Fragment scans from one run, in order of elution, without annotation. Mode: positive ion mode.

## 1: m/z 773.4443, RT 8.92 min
461.3313 <645> / 460.3293 <3156> / 459.3250 <9999> / 338.1105 <491> / 337.1066 <2507>

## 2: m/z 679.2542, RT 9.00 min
366.1402 <2473> / 365.1374 <9999> / 338.1085 <1011> / 337.1055 <4646>

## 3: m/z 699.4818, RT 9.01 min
699.4812 <9999> / 697.4709 <217> / 696.5118 <108> / 621.4145 <208> / 564.3854 <99> / 563.3750 <252> / 505.3421 <129> / 448.2975 <140> / 447.2934 <385> / 401.2253 <89> / 389.2553 <283> / 365.1269 <89> / 338.1093 <111> / 337.1074 <226> / 331.2109 <115> / 313.2031 <124> / 311.2970 <100> / 233.1788 <90> / 186.1257 <183> / 176.1378 <99> / 175.1329 <187> / 157.1032 <255> / 117.0902 <394>

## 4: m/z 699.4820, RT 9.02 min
699.4808 <9999> / 697.4812 <155> / 697.4221 <63> / 696.4590 <116> / 679.4635 <94> / 622.4292 <71> / 621.4147 <189> / 564.3941 <70> / 563.3755 <162> / 505.3331 <230> / 503.3128 <60> / 447.2930 <288> / 429.2795 <91> / 401.2378 <60> / 390.2532 <94> / 389.2509 <261> / 337.1094 <138> / 331.2121 <203> / 314.2030 <59> / 313.1987 <134> / 273.1862 <89> / 255.1531 <84> / 233.1751 <84> / 186.1242 <71> / 177.1178 <85> / 175.1366 <171> / 157.1042 <184> / 117.0919 <236>

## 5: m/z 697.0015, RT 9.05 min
695.4712 <3725> / 694.4613 <7856> / 693.4588 <9999> / 680.4637 <1418> / 679.4620 <2536> / 621.4215 <2445> / 564.3870 <980> / 563.3764 <4072> / 506.3392 <1372> / 505.3391 <4877> / 448.2937 <1822> / 447.2917 <4914> / 445.2754 <1211> / 437.2157 <1418> / 429.2821 <1027> / 389.2503 <5156> / 371.2355 <1153> / 338.1155 <946> / 337.1029 <1833> / 331.2152 <1476> / 313.2044 <1810> / 233.1765 <3103> / 215.1457 <1177> / 186.1251 <3044> / 175.1334 <4406> / 157.1038 <1165> / 117.0918 <4372> / 87.0447 <1753>

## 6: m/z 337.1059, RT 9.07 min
337.1056 <9999> / 335.1833 <310> / 299.3208 <286> / 298.3123 <1225> / 256.2688 <245>

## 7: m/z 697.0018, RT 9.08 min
695.4741 <4780> / 694.4622 <9999> / 693.4691 <7226> / 693.4281 <3625> / 679.4616 <4780> / 622.4188 <2556> / 621.4083 <5053> / 563.3753 <4834> / 505.3409 <8158> / 448.2872 <2527> / 447.2935 <5053> / 390.2515 <2829> / 389.2513 <7885> / 337.1063 <5771> / 313.2027 <5112> / 186.1242 <5629> / 185.1167 <2362> / 175.1325 <4587> / 157.1028 <4148> / 117.0925 <9833> / 115.0750 <5742> / 99.0807 <4890> / 81.0328 <2280>

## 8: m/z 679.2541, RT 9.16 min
366.1422 <2059> / 365.1374 <9999> / 338.1091 <855> / 337.1058 <4575>

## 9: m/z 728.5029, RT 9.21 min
728.5021 <9999> / 725.9703 <110> / 725.5051 <143> / 725.4653 <107> / 725.4050 <94> / 724.9686 <164> / 680.4557 <100> / 679.4678 <150> / 622.4232 <106> / 621.4252 <239> / 563.3795 <246> / 505.3341 <415> / 448.2984 <88> / 447.2962 <561> / 389.2497 <303> / 387.2366 <114> / 338.1133 <90> / 337.1041 <170> / 331.2142 <166> / 313.2026 <100> / 291.2139 <84> / 233.1736 <126> / 186.1243 <194> / 175.1332 <321> / 157.1210 <192> / 157.1054 <146> / 117.0905 <334> / 87.0466 <80>

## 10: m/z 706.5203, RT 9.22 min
703.4630 <736> / 702.9559 <558> / 366.1426 <2170> / 365.1374 <9999> / 337.1104 <871> / 291.2168 <436> / 233.1769 <858> / 175.1347 <1560> / 157.1233 <1158> / 137.1061 <574> / 117.0919 <2066> / 115.0755 <1119> / 108.0873 <983> / 99.0821 <850> / 87.0461 <1009>

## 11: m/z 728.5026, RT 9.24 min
728.5018 <9999> / 725.4723 <97> / 724.9727 <90> / 680.4730 <100> / 679.4680 <170> / 622.4228 <69> / 621.4162 <266> / 564.3873 <143> / 563.3765 <215> / 506.3395 <72> / 505.3385 <345> / 447.2939 <411> / 429.2836 <111> / 390.2549 <55> / 389.2536 <251> / 371.2385 <57> / 337.1051 <149> / 331.2120 <171> / 313.2018 <117> / 273.1672 <55> / 233.1750 <97> / 215.1473 <67> / 186.1270 <191> / 175.1344 <292> / 157.1062 <157> / 117.0926 <257> / 115.0755 <79> / 99.0824 <121>

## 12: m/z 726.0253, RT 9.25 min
724.4654 <3745> / 724.4111 <2339> / 723.3996 <5507> / 679.4705 <4677> / 622.4259 <2352> / 621.4214 <4506> / 563.3777 <6791> / 506.3360 <3022> / 505.3376 <6215> / 448.2938 <1826> / 447.2942 <7885> / 389.2543 <7411> / 338.1113 <2536> / 337.1065 <8407> / 331.2096 <2824> / 313.2022 <2261> / 291.2180 <3325> / 233.1748 <4152> / 215.1515 <2536> / 186.1248 <3640> / 175.1346 <9594> / 157.1238 <4336> / 157.1045 <3337> / 117.0931 <9999> / 115.0775 <2391> / 99.0816 <2010> / 87.0458 <2273> / 81.0332 <2063>

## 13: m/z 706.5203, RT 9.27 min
651.3397 <583> / 366.1396 <2519> / 365.1381 <9999> / 337.1069 <1089> / 233.1753 <766> / 175.1350 <1186> / 157.1240 <578> / 137.1090 <576> / 117.0905 <2030> / 115.0766 <1373> / 108.0873 <1304> / 99.0811 <768> / 87.0457 <1136>

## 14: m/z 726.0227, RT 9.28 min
724.4676 <1894> / 724.3920 <1944> / 723.4964 <1717> / 723.3881 <2450> / 680.4666 <1805> / 679.4575 <3423> / 621.4205 <3069> / 564.3919 <1654> / 563.3727 <4672> / 506.3368 <1666> / 505.3370 <5746> / 447.2950 <6640> / 445.2779 <1477> / 389.2517 <6313> / 387.2412 <1427> / 371.2443 <2032> / 338.1107 <1515> / 337.1072 <9999> / 331.2137 <3498> / 313.2029 <1881> / 273.1819 <1540> / 233.1731 <3332> / 186.1266 <3535> / 175.1365 <4052> / 157.1052 <3989> / 117.0920 <6718> / 115.0751 <3686> / 99.0820 <2134>

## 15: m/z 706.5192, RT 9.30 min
366.1371 <2436> / 365.1365 <9999> / 337.1040 <767> / 233.1767 <565> / 175.1348 <1122> / 117.0913 <1351> / 115.0749 <523> / 108.0870 <699> / 87.0450 <820>

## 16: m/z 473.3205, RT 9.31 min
418.2634 <672> / 417.2570 <2494> / 362.1964 <2074> / 361.1939 <9999> / 337.1059 <752> / 306.1371 <940> / 305.1299 <4409> / 249.0668 <1698>

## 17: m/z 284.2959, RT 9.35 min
284.2959 <9999> / 266.2839 <1775> / 258.8822 <606> / 256.8914 <1197> / 246.9085 <563> / 238.8802 <760> / 233.9019 <1422> / 230.8898 <704> / 228.8955 <2148> / 220.8658 <725> / 210.8859 <1416> / 203.8834 <570> / 192.8736 <824> / 133.9746 <633> / 116.9735 <633> / 115.9657 <542> / 84.0841 <986> / 83.0915 <803> / 70.0669 <838>

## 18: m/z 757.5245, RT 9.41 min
757.5224 <9999> / 755.5475 <89> / 737.5068 <209> / 680.4701 <153> / 679.4665 <233> / 622.4250 <79> / 621.4187 <384> / 564.3820 <90> / 563.3825 <332> / 506.3357 <96> / 505.3324 <345> / 448.2981 <110> / 447.2931 <333> / 445.2292 <114> / 429.2835 <86> / 389.2523 <317> / 337.1064 <74> / 331.2096 <83> / 313.2007 <97> / 291.2195 <71> / 235.1628 <72> / 233.1757 <201> / 186.1243 <263> / 184.0733 <130> / 175.1344 <261> / 157.1045 <286> / 117.0919 <329> / 99.0819 <139>

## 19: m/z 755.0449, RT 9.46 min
737.5065 <3210> / 680.4661 <1737> / 679.4615 <4641> / 622.4196 <1463> / 621.4243 <5888> / 564.3792 <2208> / 563.3813 <5873> / 561.3637 <1489> / 506.3380 <2407> / 505.3398 <6376> / 503.3169 <1811> / 448.2997 <2043> / 447.2970 <7260> / 390.2525 <2398> / 389.2505 <5361> / 371.2439 <2184> / 337.1069 <2622> / 331.2087 <1943> / 313.1978 <2158> / 233.1773 <3003> / 186.1256 <2597> / 184.0751 <2348> / 175.1335 <5229> / 157.1210 <2788> / 157.1052 <3449> / 117.0920 <9999> / 115.0760 <1886> / 99.0821 <2522>

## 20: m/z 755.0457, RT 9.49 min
738.5093 <2337> / 737.5091 <5810> / 680.4599 <2488> / 679.4664 <6244> / 622.4161 <2522> / 621.4233 <9130> / 564.3822 <3906> / 563.3823 <7446> / 561.3640 <2287> / 505.3351 <6025> / 503.3171 <2337> / 448.3019 <2854> / 447.2935 <9750> / 445.2713 <2438> / 389.2505 <7026> / 337.1075 <6308> / 331.2127 <2971> / 313.1989 <2553> / 233.1772 <5844> / 186.1253 <4907> / 184.0744 <3772> / 175.1311 <5673> / 157.1211 <4240> / 157.1048 <5258> / 156.0931 <2036> / 117.0928 <9999> / 115.0762 <4606> / 99.0821 <2187>

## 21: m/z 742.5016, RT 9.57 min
742.4988 <9999> / 739.5716 <277> / 720.0273 <241> / 679.4615 <235> / 604.5439 <355> / 603.5252 <518> / 387.2375 <247> / 365.1401 <280> / 337.1061 <711> / 117.0937 <359> / 99.0811 <250> / 87.0450 <422>

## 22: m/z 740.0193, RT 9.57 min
737.5054 <5966> / 736.4985 <3044> / 719.4927 <3122> / 603.5374 <5019> / 365.1364 <4228> / 337.1059 <9999> / 117.0920 <3122> / 87.0454 <5927>

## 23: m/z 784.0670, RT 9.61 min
738.5140 <1653> / 737.5128 <4714> / 680.4604 <1871> / 679.4648 <4653> / 622.4213 <2272> / 621.4199 <4787> / 563.3783 <5224> / 561.3695 <1798> / 505.3354 <7968> / 447.2961 <6342> / 389.2512 <8612> / 371.2453 <1847> / 337.1066 <3840> / 313.1981 <1944> / 291.2179 <2284> / 244.1659 <2296> / 233.1759 <4338> / 215.1449 <2114> / 186.1242 <5307> / 184.0764 <3779> / 175.1345 <8515> / 157.1218 <2988> / 157.1051 <3755> / 137.1073 <1822> / 117.0925 <9999> / 115.0768 <2795> / 101.0971 <1957> / 99.0816 <2588>

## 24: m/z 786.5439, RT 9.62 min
786.5448 <9999> / 738.5109 <99> / 737.5042 <270> / 680.4659 <92> / 679.4621 <319> / 622.4274 <140> / 621.4211 <463> / 564.3817 <131> / 563.3766 <309> / 506.3430 <112> / 505.3354 <384> / 447.2955 <445> / 389.2541 <354> / 337.1038 <113> / 331.2072 <135> / 313.1984 <170> / 273.1778 <68> / 233.1742 <258> / 215.1476 <107> / 197.1136 <69> / 186.1250 <274> / 184.0751 <307> / 175.1327 <442> / 157.1052 <228> / 117.0917 <389> / 115.0764 <95> / 99.0821 <81> / 81.0332 <69>

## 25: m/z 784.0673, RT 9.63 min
737.5063 <4375> / 679.4601 <5722> / 622.4251 <1982> / 621.4189 <7162> / 564.3792 <3139> / 563.3802 <8193> / 506.3394 <1609> / 505.3362 <6557> / 487.3283 <1634> / 448.3012 <1878> / 447.2952 <9262> / 389.2493 <5615> / 337.1055 <2096> / 331.2133 <1904> / 313.1952 <2851> / 255.1539 <1904> / 244.1658 <1687> / 233.1744 <5034> / 186.1239 <4694> / 176.1381 <1999> / 175.1348 <7494> / 157.1220 <3496> / 157.1074 <3051> / 117.0918 <9999> / 115.0767 <3669> / 108.0865 <1748> / 99.0819 <2365> / 87.0459 <1991>

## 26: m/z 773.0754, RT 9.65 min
771.5089 <1506> / 738.5081 <1452> / 737.5063 <4213> / 680.4674 <1598> / 679.4631 <6342> / 677.4471 <2213> / 621.4199 <5615> / 564.3819 <1658> / 563.3759 <6855> / 561.3617 <1526> / 506.3389 <1598> / 505.3380 <7695> / 503.3199 <2702> / 448.2942 <2199> / 447.2947 <8710> / 445.2804 <1559> / 389.2522 <8739> / 331.2127 <3620> / 313.1997 <2259> / 233.1756 <3745> / 186.1242 <2946> / 175.1332 <7944> / 157.1238 <4741> / 157.1053 <2793> / 117.0919 <9999> / 115.0763 <6410> / 108.0881 <1512> / 99.0816 <2173>

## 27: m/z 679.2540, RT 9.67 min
366.1418 <2149> / 365.1370 <9999> / 338.1079 <753> / 337.1058 <4790>

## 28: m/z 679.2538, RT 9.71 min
366.1404 <2367> / 365.1370 <9999> / 338.1100 <1093> / 337.1053 <5214>

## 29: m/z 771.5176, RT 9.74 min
771.5211 <9999> / 737.5126 <534> / 679.4575 <553> / 622.4218 <548> / 619.4053 <477> / 563.3731 <624> / 533.3241 <362> / 505.3355 <815> / 475.2917 <457> / 447.2951 <872> / 445.2756 <472> / 389.2501 <858> / 337.1023 <934> / 313.1964 <367> / 203.1302 <362> / 186.1269 <415> / 175.1374 <658> / 157.1036 <577> / 117.0895 <715> / 115.0763 <1659> / 87.0451 <424>

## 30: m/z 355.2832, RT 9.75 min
355.2833 <9999> / 130.1596 <508>

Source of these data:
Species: Homo sapiens
Instrument: maXis
Preparation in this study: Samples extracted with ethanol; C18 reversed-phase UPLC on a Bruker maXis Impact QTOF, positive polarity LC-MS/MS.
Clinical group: healthy late preterm infant
Method: C18 RP-UPLC maXis Impact positive mode
Material: oral cavity swab
